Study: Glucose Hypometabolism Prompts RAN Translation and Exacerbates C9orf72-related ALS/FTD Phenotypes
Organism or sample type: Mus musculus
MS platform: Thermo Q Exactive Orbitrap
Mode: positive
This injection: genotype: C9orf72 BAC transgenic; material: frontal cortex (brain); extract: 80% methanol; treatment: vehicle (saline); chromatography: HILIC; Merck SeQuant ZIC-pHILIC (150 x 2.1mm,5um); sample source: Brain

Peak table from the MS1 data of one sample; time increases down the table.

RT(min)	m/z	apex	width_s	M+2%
11.61	487.205	5.6e4	11	-
11.61	89.071	5.3e4	48	-
11.61	173.128	5.3e4	16	-
11.61	291.063	4.8e4	8	-
11.61	442.183	4.7e4	7	-
11.61	318.128	4.7e4	11	-
11.61	322.105	4.4e4	10	-
11.63	846.305	1.9e5	13	-
11.63	255.058	1.9e5	7	-
11.63	203.052	1.2e5	12	-
11.63	332.155	1.2e5	11	-
11.63	244.078	1.0e5	12	-
11.63	199.180	8.1e4	201	-
11.63	308.066	5.3e4	13	-
11.63	321.139	4.4e4	11	-
11.63	366.113	4.2e4	5	-
11.63	281.105	4.1e4	32	-
11.63	140.081	3.6e4	12	-
11.63	146.165	3.2e4	11	-
11.63	161.092	2.8e4	8	-
11.65	233.076	2.7e5	10	-
11.65	295.149	1.4e5	13	-
11.65	304.149	1.2e5	12	-
11.65	247.139	1.1e5	12	-
11.65	261.107	9.3e4	10	-
11.65	334.159	9.1e4	7	-
11.65	188.055	8.6e4	8	-
11.65	438.052	7.4e4	6	-
11.65	323.108	7.0e4	6	-
11.65	271.032	6.3e4	6	-
11.65	135.055	5.9e4	369	-
11.65	289.078	5.5e4	7	-
11.65	126.066	5.1e4	363	-
11.65	147.112	4.0e4	11	-
11.65	230.139	3.8e4	24	-
11.65	311.097	2.9e4	6	-
11.67	275.134	2.1e5	19	-
11.67	416.070	2.1e5	8	-
11.67	249.107	1.5e5	13	-
11.67	142.019	1.5e5	9	-
